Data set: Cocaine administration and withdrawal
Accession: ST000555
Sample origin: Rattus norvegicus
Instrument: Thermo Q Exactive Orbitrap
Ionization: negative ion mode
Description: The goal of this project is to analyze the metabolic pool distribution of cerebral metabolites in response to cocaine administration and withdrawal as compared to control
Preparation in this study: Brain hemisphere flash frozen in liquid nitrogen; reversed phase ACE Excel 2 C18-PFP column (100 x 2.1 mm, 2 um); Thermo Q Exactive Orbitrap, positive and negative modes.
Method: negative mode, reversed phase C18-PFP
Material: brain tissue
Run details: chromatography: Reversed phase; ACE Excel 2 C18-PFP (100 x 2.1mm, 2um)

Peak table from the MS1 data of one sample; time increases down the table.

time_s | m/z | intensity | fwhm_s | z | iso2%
326 | 319.4 | 1.5e4 | 4 | - | -
326 | 205.1 | 9.9e3 | 3 | - | -
327 | 225.2 | 1.9e4 | 4 | - | -
327 | 732.7 | 1.7e4 | 6 | - | -
327 | 922.6 | 1.5e4 | 3 | - | -
327 | 715.7 | 1.1e4 | 2 | - | -
327 | 415.1 | 9.6e3 | 3 | - | -
327 | 911.2 | 2.7e4 | 3 | - | -
327 | 845.3 | 2.4e4 | 3 | - | -
327 | 243.3 | 2.4e4 | 2 | - | -
327 | 898.5 | 1.6e4 | 3 | - | -
327 | 299.4 | 3.0e4 | 3 | - | -
327 | 375.4 | 1.5e4 | 4 | - | -
327 | 226.3 | 1.3e4 | 3 | - | -
327 | 706.6 | 1.3e4 | 2 | - | -
327 | 545.4 | 9.2e3 | 3 | - | -
328 | 184.0 | 3.0e4 | 2 | - | -
328 | 321.1 | 2.8e4 | 3 | - | -
328 | 506.1 | 2.1e4 | 2 | - | -
328 | 171.1 | 1.9e4 | 6 | - | -
328 | 343.2 | 1.9e4 | 6 | - | -
328 | 121.1 | 1.7e4 | 5 | - | -
328 | 827.8 | 1.6e4 | 4 | - | -
328 | 872.2 | 1.6e4 | 2 | - | -
328 | 596.1 | 1.5e4 | 3 | - | -
328 | 428.3 | 1.1e4 | 4 | - | -
328 | 263.2 | 8.2e3 | 4 | - | -
328 | 554.1 | 7.4e3 | 2 | - | -
328 | 355.3 | 2.0e4 | 4 | - | -
328 | 574.4 | 2.0e4 | 5 | - | -
328 | 370.2 | 1.9e4 | 3 | - | -
328 | 199.2 | 1.5e4 | 3 | - | -
328 | 399.4 | 1.5e4 | 2 | - | -
328 | 764.0 | 1.0e4 | 4 | - | -
328 | 494.4 | 9.5e3 | 3 | - | -
329 | 523.3 | 3.4e4 | 2 | - | -
329 | 840.0 | 2.5e4 | 4 | - | -
329 | 603.8 | 2.4e4 | 3 | - | -
329 | 313.9 | 8.7e3 | 3 | - | -
329 | 790.6 | 3.4e4 | 7 | - | -
329 | 609.2 | 2.6e4 | 6 | - | -
329 | 91.1 | 2.1e4 | 6 | - | -
329 | 115.1 | 1.9e4 | 6 | - | -
329 | 392.6 | 1.8e4 | 4 | - | -
329 | 624.6 | 1.6e4 | 1 | - | -
329 | 324.3 | 1.4e4 | 4 | - | -
329 | 775.6 | 1.3e4 | 1 | - | -
329 | 664.9 | 1.0e4 | 3 | - | -
329 | 261.3 | 9.1e3 | 2 | - | -
329 | 486.6 | 6.2e3 | 2 | - | -
329 | 900.0 | 5.5e3 | 2 | - | -
329 | 506.5 | 3.1e4 | 3 | - | -
329 | 777.1 | 2.3e4 | 3 | - | -
329 | 511.5 | 2.2e4 | 2 | - | -
329 | 393.3 | 1.5e4 | 3 | - | -
329 | 461.4 | 1.3e4 | 3 | - | -
329 | 519.5 | 1.2e4 | 1 | - | -
329 | 664.0 | 1.1e4 | 1 | - | -
329 | 376.8 | 9.2e3 | 1 | - | -
329 | 735.5 | 7.6e3 | 3 | - | -
330 | 621.2 | 3.1e4 | 2 | - | -
330 | 684.3 | 1.4e4 | 4 | - | -
330 | 241.3 | 1.3e4 | 5 | - | -
330 | 755.0 | 1.2e4 | 3 | - | -
330 | 322.2 | 1.1e4 | 1 | - | -
330 | 681.2 | 1.0e4 | 2 | - | -
330 | 242.2 | 9.2e3 | 4 | - | -
330 | 579.7 | 8.2e3 | 2 | - | -
330 | 487.6 | 7.7e3 | 3 | - | -
330 | 406.7 | 7.0e3 | 4 | - | -
330 | 931.5 | 6.7e3 | 2 | - | -
330 | 485.6 | 6.7e3 | 4 | - | -
330 | 251.4 | 6.3e3 | 2 | - | -
330 | 787.8 | 3.5e4 | 3 | - | -
330 | 510.6 | 3.3e4 | 6 | - | -
330 | 339.3 | 1.5e4 | 3 | - | -
330 | 534.7 | 1.3e4 | 4 | - | -
330 | 291.3 | 1.2e4 | 2 | - | -
330 | 653.4 | 1.1e4 | 3 | 1 | -
330 | 221.2 | 1.1e4 | 3 | - | -
330 | 712.2 | 9.5e3 | 3 | - | -
330 | 169.2 | 8.7e3 | 11 | - | -
330 | 805.7 | 6.6e3 | 7 | - | -
330 | 695.4 | 5.7e3 | 2 | - | -
331 | 633.0 | 2.8e4 | 6 | - | -
331 | 391.4 | 1.7e4 | 4 | - | -
331 | 661.6 | 1.6e4 | 2 | - | -
331 | 592.6 | 1.5e4 | 7 | 1 | -
331 | 472.8 | 1.5e4 | 3 | - | -
331 | 699.6 | 1.2e4 | 3 | - | -
331 | 919.1 | 8.5e3 | 3 | - | -
331 | 757.3 | 6.7e3 | 3 | - | -
331 | 753.3 | 6.6e3 | 1 | - | -
331 | 569.3 | 5.6e3 | 4 | - | -
331 | 673.5 | 3.5e4 | 4 | - | -
331 | 822.1 | 2.0e4 | 4 | - | -
331 | 662.6 | 1.7e4 | 2 | - | -
331 | 449.5 | 1.5e4 | 4 | - | -
331 | 227.2 | 1.4e4 | 5 | 1 | -
331 | 373.3 | 1.4e4 | 4 | - | -
331 | 591.6 | 1.4e4 | 2 | - | -
331 | 423.2 | 1.4e4 | 5 | - | -
331 | 384.4 | 1.3e4 | 4 | - | -
331 | 864.0 | 1.2e4 | 5 | - | -
331 | 223.1 | 1.0e4 | 2 | - | -
331 | 682.8 | 9.8e3 | 2 | - | -
331 | 578.4 | 9.3e3 | 4 | - | -
331 | 837.5 | 7.6e3 | 2 | - | -
331 | 437.4 | 7.6e3 | 6 | - | -
331 | 944.1 | 7.5e3 | 4 | 1 | -
331 | 679.5 | 7.0e3 | 5 | - | -
331 | 770.1 | 6.3e3 | 2 | - | -
331 | 918.3 | 6.1e3 | 3 | - | -
331 | 408.4 | 5.7e3 | 2 | - | -
331 | 467.3 | 5.5e3 | 2 | - | -
331 | 397.3 | 1.5e4 | 4 | - | -
331 | 460.4 | 1.4e4 | 3 | - | -
331 | 157.1 | 1.3e4 | 2 | - | -
331 | 237.2 | 1.2e4 | 2 | - | -
331 | 776.5 | 9.5e3 | 3 | - | -
331 | 371.2 | 8.4e3 | 3 | - | -
331 | 571.3 | 8.2e3 | 2 | - | -
331 | 610.5 | 8.0e3 | 2 | - | -
331 | 779.9 | 6.4e3 | 3 | - | -
331 | 259.3 | 6.0e3 | 2 | - | -
331 | 525.4 | 5.9e3 | 4 | - | -
332 | 875.6 | 2.4e4 | 6 | - | -
332 | 518.5 | 2.4e4 | 3 | - | -
332 | 372.3 | 2.2e4 | 2 | - | -
332 | 314.8 | 1.6e4 | 2 | - | -
332 | 627.3 | 1.6e4 | 4 | - | -
332 | 533.0 | 1.5e4 | 2 | - | -
332 | 628.4 | 1.5e4 | 2 | - | -
332 | 630.3 | 1.1e4 | 3 | - | -
332 | 599.5 | 9.7e3 | 2 | - | -
332 | 623.4 | 9.5e3 | 3 | - | -
332 | 101.0 | 8.1e3 | 4 | - | -
332 | 692.4 | 7.7e3 | 4 | - | -
332 | 374.3 | 7.4e3 | 5 | - | -
332 | 233.2 | 7.4e3 | 4 | - | -
332 | 386.4 | 7.3e3 | 3 | - | -
332 | 440.3 | 6.6e3 | 3 | - | -
332 | 368.3 | 6.3e3 | 3 | - | -
332 | 382.1 | 3.2e4 | 3 | - | -
332 | 325.3 | 2.5e4 | 4 | - | -
332 | 383.0 | 2.0e4 | 2 | - | -
332 | 816.3 | 1.1e4 | 2 | - | -
332 | 686.9 | 9.0e3 | 3 | - | -
332 | 630.8 | 8.9e3 | 4 | - | -
332 | 535.6 | 8.5e3 | 4 | - | -
332 | 617.6 | 7.4e3 | 4 | - | -
332 | 201.2 | 7.4e3 | 6 | - | -
332 | 313.4 | 6.5e3 | 3 | - | -
333 | 660.8 | 2.6e4 | 3 | - | -
333 | 659.6 | 2.3e4 | 5 | - | -
333 | 651.6 | 2.0e4 | 2 | - | -
333 | 822.4 | 1.6e4 | 3 | - | -
333 | 777.3 | 1.3e4 | 4 | - | -
333 | 657.4 | 1.1e4 | 2 | - | -
333 | 705.6 | 9.7e3 | 3 | - | -
333 | 595.0 | 9.2e3 | 4 | - | -
333 | 854.4 | 8.1e3 | 3 | - | -
333 | 750.0 | 7.9e3 | 2 | - | -
333 | 379.4 | 7.5e3 | 3 | - | -
333 | 748.7 | 7.5e3 | 2 | - | -
333 | 643.5 | 6.3e3 | 4 | - | -
333 | 462.4 | 6.0e3 | 5 | - | -
333 | 109.0 | 5.4e3 | 4 | - | -
333 | 633.6 | 2.5e4 | 6 | - | -
333 | 404.4 | 2.0e4 | 7 | - | -
333 | 398.4 | 1.8e4 | 3 | - | -
333 | 736.5 | 1.5e4 | 3 | - | -
333 | 547.4 | 1.2e4 | 2 | - | -
333 | 697.5 | 1.0e4 | 3 | - | -
333 | 701.6 | 9.9e3 | 5 | - | -
333 | 673.7 | 2.2e4 | 3 | - | -
333 | 555.5 | 2.1e4 | 3 | 1 | -
333 | 433.4 | 1.5e4 | 5 | - | -
333 | 930.6 | 1.3e4 | 4 | - | -
333 | 677.6 | 1.3e4 | 4 | - | -
333 | 520.8 | 1.0e4 | 4 | - | -
333 | 668.6 | 8.2e3 | 2 | - | -
333 | 917.2 | 8.0e3 | 3 | - | -
334 | 301.3 | 2.9e4 | 2 | - | -
334 | 915.5 | 2.3e4 | 7 | - | -
334 | 393.4 | 1.8e4 | 2 | - | -
334 | 732.7 | 1.5e4 | 2 | - | -
334 | 392.3 | 1.4e4 | 4 | - | -
334 | 480.5 | 1.3e4 | 7 | - | -
334 | 693.3 | 1.0e4 | 2 | - | -
334 | 681.7 | 9.2e3 | 3 | - | -
334 | 707.6 | 8.1e3 | 5 | 1 | -
334 | 714.5 | 3.5e4 | 9 | - | -
334 | 417.5 | 2.8e4 | 2 | 1 | -
334 | 876.7 | 2.4e4 | 1 | - | -
334 | 931.5 | 2.2e4 | 3 | - | -
334 | 774.4 | 2.0e4 | 2 | 1 | -
334 | 666.6 | 1.9e4 | 2 | - | -
334 | 904.1 | 1.9e4 | 6 | - | -
334 | 856.5 | 1.8e4 | 4 | - | -
334 | 691.5 | 1.3e4 | 3 | - | -
334 | 407.2 | 1.2e4 | 3 | - | -
334 | 879.3 | 9.3e3 | 5 | - | -
334 | 770.5 | 6.5e3 | 7 | - | -
334 | 87.1 | 6.4e3 | 2 | - | -
335 | 431.1 | 2.8e4 | 2 | - | -
335 | 778.3 | 2.2e4 | 3 | - | -
335 | 722.4 | 2.1e4 | 3 | - | -
335 | 764.7 | 2.0e4 | 4 | 1 | -
335 | 574.1 | 1.9e4 | 2 | - | -
335 | 541.4 | 1.6e4 | 4 | - | -
335 | 905.7 | 1.6e4 | 3 | - | -
335 | 665.7 | 1.5e4 | 2 | - | -
335 | 613.4 | 1.5e4 | 2 | - | -
335 | 720.8 | 1.4e4 | 3 | - | -
335 | 430.2 | 1.3e4 | 5 | - | -
335 | 493.4 | 1.2e4 | 5 | - | -
335 | 619.7 | 1.2e4 | 3 | - | -
335 | 482.5 | 1.1e4 | 3 | - | -
335 | 762.6 | 1.1e4 | 2 | - | -
335 | 215.2 | 9.8e3 | 5 | - | -
335 | 425.3 | 7.6e3 | 5 | - | -
335 | 105.0 | 6.8e3 | 2 | - | -
335 | 416.3 | 3.0e4 | 2 | - | -
335 | 878.0 | 2.2e4 | 2 | - | -
335 | 929.6 | 2.1e4 | 6 | - | -
335 | 652.5 | 2.0e4 | 7 | - | -
335 | 415.3 | 1.9e4 | 3 | - | -
335 | 909.6 | 1.9e4 | 2 | - | -
335 | 667.6 | 1.7e4 | 4 | - | -
335 | 361.3 | 1.7e4 | 2 | - | -
335 | 143.2 | 1.7e4 | 3 | - | -
335 | 916.1 | 1.6e4 | 5 | - | -
335 | 586.7 | 1.6e4 | 4 | - | -
335 | 410.4 | 1.6e4 | 3 | - | -
335 | 737.5 | 1.5e4 | 2 | - | -
335 | 93.1 | 1.4e4 | 2 | - | -
335 | 405.4 | 1.3e4 | 12 | - | -
335 | 378.2 | 1.0e4 | 2 | - | -
335 | 912.7 | 8.3e3 | 2 | - | -
335 | 524.4 | 7.7e3 | 3 | - | -
335 | 239.2 | 7.6e3 | 4 | - | -
335 | 503.4 | 7.0e3 | 4 | - | -
335 | 435.5 | 7.0e3 | 4 | - | -
335 | 886.4 | 6.5e3 | 4 | - | -
335 | 941.6 | 5.9e3 | 3 | - | -
335 | 600.4 | 3.6e4 | 3 | - | -
335 | 650.7 | 2.5e4 | 5 | - | -
335 | 801.3 | 2.3e4 | 3 | - | -
335 | 213.2 | 1.9e4 | 5 | - | -
335 | 685.5 | 1.8e4 | 3 | - | -
335 | 859.5 | 1.6e4 | 3 | - | -
335 | 721.8 | 1.5e4 | 3 | - | -
335 | 370.5 | 1.4e4 | 4 | - | -
335 | 343.3 | 1.4e4 | 4 | - | -
335 | 479.5 | 1.3e4 | 3 | - | -
335 | 225.3 | 1.2e4 | 4 | - | -
335 | 401.8 | 9.4e3 | 3 | - | -
335 | 454.7 | 8.7e3 | 6 | - | -
335 | 693.5 | 7.9e3 | 4 | - | -
336 | 743.5 | 3.6e4 | 4 | - | -
336 | 829.2 | 1.8e4 | 3 | - | -
336 | 892.1 | 1.0e4 | 3 | - | -
336 | 880.4 | 9.5e3 | 3 | - | -
336 | 348.3 | 7.9e3 | 3 | - | -
336 | 943.0 | 6.7e3 | 5 | - | -
336 | 554.5 | 6.1e3 | 2 | - | -
336 | 688.5 | 3.4e4 | 8 | - | -
336 | 184.1 | 2.4e4 | 2 | - | -
336 | 630.6 | 1.9e4 | 3 | - | -
336 | 924.3 | 1.8e4 | 3 | - | -
336 | 231.2 | 1.8e4 | 2 | - | -
336 | 399.0 | 1.8e4 | 4 | - | -
336 | 622.6 | 1.2e4 | 3 | - | -
336 | 535.7 | 1.2e4 | 3 | - | -
336 | 589.6 | 1.2e4 | 2 | - | -
336 | 369.4 | 1.2e4 | 5 | - | -
336 | 342.4 | 1.0e4 | 3 | - | -
336 | 657.6 | 8.8e3 | 3 | - | -
336 | 161.1 | 8.3e3 | 6 | - | -
336 | 662.1 | 8.1e3 | 3 | - | -
336 | 579.3 | 8.1e3 | 5 | - | -
336 | 537.6 | 7.4e3 | 6 | - | -
336 | 780.5 | 6.8e3 | 3 | - | -
336 | 145.1 | 6.7e3 | 7 | - | -
336 | 167.1 | 6.2e3 | 8 | - | -
337 | 744.1 | 3.2e4 | 2 | - | -
337 | 773.7 | 3.0e4 | 7 | - | -
337 | 570.2 | 2.8e4 | 1 | 1 | -
337 | 337.2 | 2.5e4 | 2 | - | -
337 | 687.6 | 2.5e4 | 3 | - | -
337 | 563.6 | 1.9e4 | 3 | - | -
337 | 326.7 | 1.9e4 | 3 | - | -
337 | 624.9 | 1.8e4 | 4 | - | -
337 | 900.2 | 1.8e4 | 5 | - | -
337 | 367.3 | 1.7e4 | 4 | - | -
337 | 620.7 | 1.7e4 | 2 | - | -
337 | 424.6 | 1.6e4 | 4 | - | -
337 | 716.5 | 1.6e4 | 2 | - | -
337 | 890.4 | 1.5e4 | 4 | - | -
337 | 519.5 | 1.5e4 | 6 | - | -
337 | 750.8 | 1.4e4 | 3 | - | -
337 | 129.0 | 1.4e4 | 3 | - | -
337 | 423.5 | 1.4e4 | 11 | - | -
337 | 709.5 | 1.4e4 | 2 | 1 | -
337 | 85.0 | 1.3e4 | 2 | - | -
337 | 684.9 | 1.3e4 | 6 | - | -
337 | 857.7 | 1.3e4 | 11 | - | -
337 | 323.2 | 1.2e4 | 4 | - | -
337 | 643.2 | 1.2e4 | 3 | - | -
337 | 221.2 | 1.1e4 | 4 | - | -
337 | 429.5 | 1.0e4 | 2 | - | -
337 | 173.0 | 9.6e3 | 7 | - | -
337 | 377.2 | 6.3e3 | 4 | - | -
337 | 870.5 | 1.4e4 | 5 | - | -
337 | 738.6 | 1.2e4 | 3 | - | -
337 | 733.7 | 1.1e4 | 2 | - | -
337 | 464.4 | 1.1e4 | 2 | - | -
337 | 944.1 | 1.1e4 | 3 | - | -
337 | 701.6 | 9.1e3 | 3 | - | -
337 | 822.6 | 7.6e3 | 4 | - | -
337 | 684.3 | 7.5e3 | 5 | - | -
337 | 704.2 | 7.4e3 | 9 | - | -
337 | 825.8 | 7.4e3 | 5 | - | -
337 | 138.1 | 7.4e3 | 3 | - | -
337 | 612.1 | 6.9e3 | 6 | - | -
337 | 653.9 | 6.8e3 | 4 | - | -
337 | 521.7 | 6.3e3 | 3 | - | -
337 | 475.3 | 1.2e4 | 7 | - | -
337 | 304.3 | 1.1e4 | 6 | - | -
337 | 768.8 | 8.9e3 | 5 | 1 | -
337 | 596.9 | 8.5e3 | 3 | - | -
337 | 467.3 | 6.9e3 | 5 | - | -
337 | 386.6 | 5.8e3 | 2 | - | -
337 | 959.5 | 5.5e3 | 3 | - | -
338 | 632.9 | 2.9e4 | 8 | - | -
338 | 641.2 | 8.2e3 | 5 | - | -
338 | 884.2 | 7.4e3 | 2 | - | -
338 | 852.8 | 7.4e3 | 3 | - | -
338 | 905.0 | 7.1e3 | 2 | - | -
338 | 666.8 | 6.0e3 | 3 | - | -
338 | 736.4 | 1.9e4 | 5 | - | -
338 | 690.7 | 1.7e4 | 4 | - | -
338 | 755.1 | 1.6e4 | 7 | - | -
338 | 391.5 | 1.2e4 | 4 | - | -
338 | 916.7 | 1.2e4 | 5 | - | -
338 | 689.6 | 1.1e4 | 7 | - | -
338 | 355.2 | 9.8e3 | 7 | - | -
338 | 456.4 | 9.7e3 | 3 | - | -
338 | 915.0 | 9.5e3 | 2 | - | -
338 | 923.9 | 8.7e3 | 4 | - | -
338 | 393.8 | 8.2e3 | 3 | - | -
338 | 628.5 | 7.7e3 | 3 | - | -
338 | 776.1 | 7.1e3 | 5 | - | -
338 | 534.5 | 6.5e3 | 3 | - | -
338 | 851.3 | 5.8e3 | 6 | - | -
339 | 275.3 | 3.6e4 | 2 | - | -
339 | 359.4 | 3.3e4 | 5 | - | -
339 | 257.3 | 2.2e4 | 3 | 1 | -
339 | 219.3 | 2.1e4 | 3 | 1 | -
339 | 856.4 | 1.8e4 | 7 | - | -
339 | 324.4 | 1.1e4 | 3 | - | -
339 | 777.0 | 9.8e3 | 3 | 1 | -
339 | 455.4 | 9.7e3 | 3 | - | -
339 | 271.2 | 8.5e3 | 3 | - | -
339 | 372.9 | 6.2e3 | 4 | - | -
339 | 348.8 | 6.1e3 | 2 | - | -
339 | 444.3 | 5.9e3 | 5 | - | -
339 | 473.4 | 1.7e4 | 7 | - | -
339 | 647.7 | 1.6e4 | 5 | - | -
339 | 829.7 | 1.3e4 | 2 | - | -
339 | 562.6 | 1.2e4 | 3 | - | -
339 | 734.9 | 1.2e4 | 2 | - | -
339 | 289.2 | 1.1e4 | 4 | - | -
339 | 380.6 | 9.6e3 | 2 | - | -
339 | 397.7 | 9.5e3 | 4 | - | -
339 | 843.0 | 9.3e3 | 7 | - | -
339 | 623.5 | 9.1e3 | 3 | - | -
339 | 419.6 | 9.0e3 | 3 | - | -
339 | 785.4 | 5.6e3 | 2 | - | -
340 | 392.5 | 2.8e4 | 6 | - | -
340 | 659.5 | 2.2e4 | 4 | - | -
340 | 930.1 | 1.4e4 | 6 | - | -
340 | 836.4 | 1.2e4 | 3 | - | -
340 | 838.5 | 9.6e3 | 2 | - | -
340 | 173.0 | 8.9e3 | 5 | - | -
340 | 757.4 | 8.5e3 | 2 | - | -
340 | 111.0 | 7.7e3 | 4 | - | -
340 | 435.4 | 5.7e3 | 4 | - | -
340 | 347.4 | 3.3e4 | 9 | - | -
340 | 617.6 | 2.5e4 | 4 | - | -
340 | 659.0 | 2.5e4 | 3 | - | -
340 | 555.4 | 2.3e4 | 2 | - | -
340 | 379.5 | 1.8e4 | 5 | - | -
340 | 657.2 | 1.5e4 | 1 | - | -
340 | 637.3 | 1.4e4 | 6 | - | -
340 | 199.2 | 1.3e4 | 3 | - | -
340 | 651.8 | 1.2e4 | 2 | - | -
340 | 441.3 | 1.1e4 | 2 | - | -
340 | 663.8 | 1.1e4 | 5 | - | -
